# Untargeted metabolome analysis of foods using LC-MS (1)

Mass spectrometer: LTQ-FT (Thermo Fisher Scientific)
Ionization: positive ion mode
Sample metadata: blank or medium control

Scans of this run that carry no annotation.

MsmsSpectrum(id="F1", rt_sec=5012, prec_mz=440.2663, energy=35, ions=[(146.989, 9), (171.191, 11), (174.890, 5), (196.964, 6), (204.150, 11), (219.070, 4), (236.964, 7), (284.720, 8), (288.142, 16), (315.061, 6), (328.782, 4), (343.231, 13), (353.383, 13), (363.287, 14), (365.924, 13), (374.764, 4), (382.003, 6), (386.414, 5), (391.181, 10), (393.417, 5), (394.419, 33), (404.896, 22), (409.345, 15), (411.280, 7), (419.230, 5), (421.433, 10), (422.175, 100), (423.279, 39)])

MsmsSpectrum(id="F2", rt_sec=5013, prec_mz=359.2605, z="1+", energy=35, ions=[(105.927, 5), (121.110, 4), (133.049, 3), (134.908, 3), (247.252, 17), (251.305, 57), (265.102, 22), (323.388, 8), (341.229, 100), (341.854, 4)])

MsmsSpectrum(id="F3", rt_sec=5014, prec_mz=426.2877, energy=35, ions=[(121.145, 4), (125.096, 4), (172.958, 5), (175.067, 3), (226.096, 5), (266.211, 10), (281.181, 11), (283.020, 3), (284.146, 3), (287.156, 5), (314.234, 3), (338.280, 7), (339.396, 4), (366.834, 7), (368.295, 3), (377.317, 6), (379.209, 3), (379.997, 6), (382.393, 4), (385.132, 14), (390.348, 12), (406.173, 4), (407.002, 8), (408.252, 100), (409.459, 19), (410.385, 3), (411.275, 7), (412.253, 3)])

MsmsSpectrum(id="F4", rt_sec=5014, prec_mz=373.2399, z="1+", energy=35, ions=[(118.969, 4), (122.931, 2), (128.152, 2), (161.034, 6), (172.961, 14), (181.190, 2), (204.193, 2), (229.139, 3), (243.273, 8), (254.901, 3), (257.245, 3), (271.268, 5), (276.001, 3), (279.206, 18), (281.326, 17), (285.205, 3), (301.208, 2), (305.061, 4), (307.800, 5), (327.199, 3), (329.075, 4), (336.679, 5), (345.129, 2), (354.679, 9), (355.291, 100), (355.985, 3)])

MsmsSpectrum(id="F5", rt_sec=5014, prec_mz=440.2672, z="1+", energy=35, ions=[(151.103, 16), (171.002, 6), (227.036, 11), (229.035, 52), (231.230, 6), (241.049, 14), (280.934, 7), (289.343, 10), (295.274, 17), (297.270, 11), (301.290, 25), (311.333, 12), (312.984, 8), (318.294, 29), (353.158, 26), (361.171, 25), (370.229, 8), (382.084, 22), (387.400, 25), (391.403, 61), (394.363, 29), (405.337, 34), (422.040, 100), (422.936, 60), (431.016, 60)])

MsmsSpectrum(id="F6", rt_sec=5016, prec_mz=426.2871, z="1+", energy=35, ions=[(148.973, 7), (161.025, 3), (201.086, 3), (237.296, 3), (294.223, 4), (314.357, 7), (317.006, 3), (326.018, 6), (330.274, 7), (332.181, 4), (336.239, 5), (368.149, 10), (372.318, 6), (377.367, 4), (379.240, 3), (380.307, 11), (382.063, 4), (388.240, 2), (390.187, 12), (391.106, 2), (408.062, 100), (408.887, 8), (411.115, 5), (416.718, 6), (417.449, 6)])

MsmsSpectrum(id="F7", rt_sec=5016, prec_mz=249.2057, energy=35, ions=[(108.989, 2), (115.017, 19), (116.962, 7), (159.134, 2), (172.860, 100), (174.873, 7), (177.177, 3), (187.174, 3), (190.884, 3), (231.007, 6)])

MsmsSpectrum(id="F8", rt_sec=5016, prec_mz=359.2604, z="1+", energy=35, ions=[(123.055, 9), (124.895, 4), (148.823, 8), (165.069, 9), (168.974, 10), (183.194, 4), (184.855, 11), (195.087, 20), (213.145, 4), (221.277, 4), (227.278, 4), (232.933, 3), (239.142, 8), (248.101, 4), (252.246, 20), (253.263, 9), (265.332, 8), (266.218, 8), (275.249, 18), (289.258, 9), (293.334, 11), (297.216, 3), (311.141, 36), (324.355, 5), (325.318, 13), (328.935, 13), (342.319, 100), (343.254, 17)])

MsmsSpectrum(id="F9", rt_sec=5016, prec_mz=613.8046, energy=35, ions=[(301.010, 5), (306.310, 9), (325.163, 9), (344.115, 14), (356.932, 4), (364.235, 11), (402.033, 21), (414.140, 5), (458.333, 10), (466.203, 11), (468.223, 20), (480.379, 36), (499.273, 5), (525.351, 17), (527.639, 4), (530.802, 14), (535.620, 7), (555.817, 5), (557.975, 6), (571.659, 56), (577.645, 48), (595.475, 92), (596.250, 100), (604.112, 11)])

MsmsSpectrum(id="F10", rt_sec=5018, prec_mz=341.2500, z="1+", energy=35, ions=[(109.023, 2), (184.987, 2), (307.202, 8), (313.219, 3), (325.280, 100)])

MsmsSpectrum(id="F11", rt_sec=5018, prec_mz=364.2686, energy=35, ions=[(114.010, 9), (122.906, 9), (128.965, 13), (133.051, 6), (135.109, 27), (139.138, 4), (150.907, 8), (153.832, 18), (155.166, 7), (163.026, 5), (175.065, 15), (182.926, 5), (209.192, 13), (209.960, 7), (219.198, 5), (226.840, 6), (246.963, 5), (255.242, 9), (280.202, 21), (295.195, 5), (297.225, 7), (306.135, 23), (313.228, 7), (319.811, 6), (323.345, 6), (329.297, 44), (346.078, 100), (347.280, 59)])

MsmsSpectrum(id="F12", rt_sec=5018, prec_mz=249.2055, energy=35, ions=[(114.914, 28), (132.945, 7), (151.111, 2), (165.093, 5), (172.954, 100), (231.168, 9)])
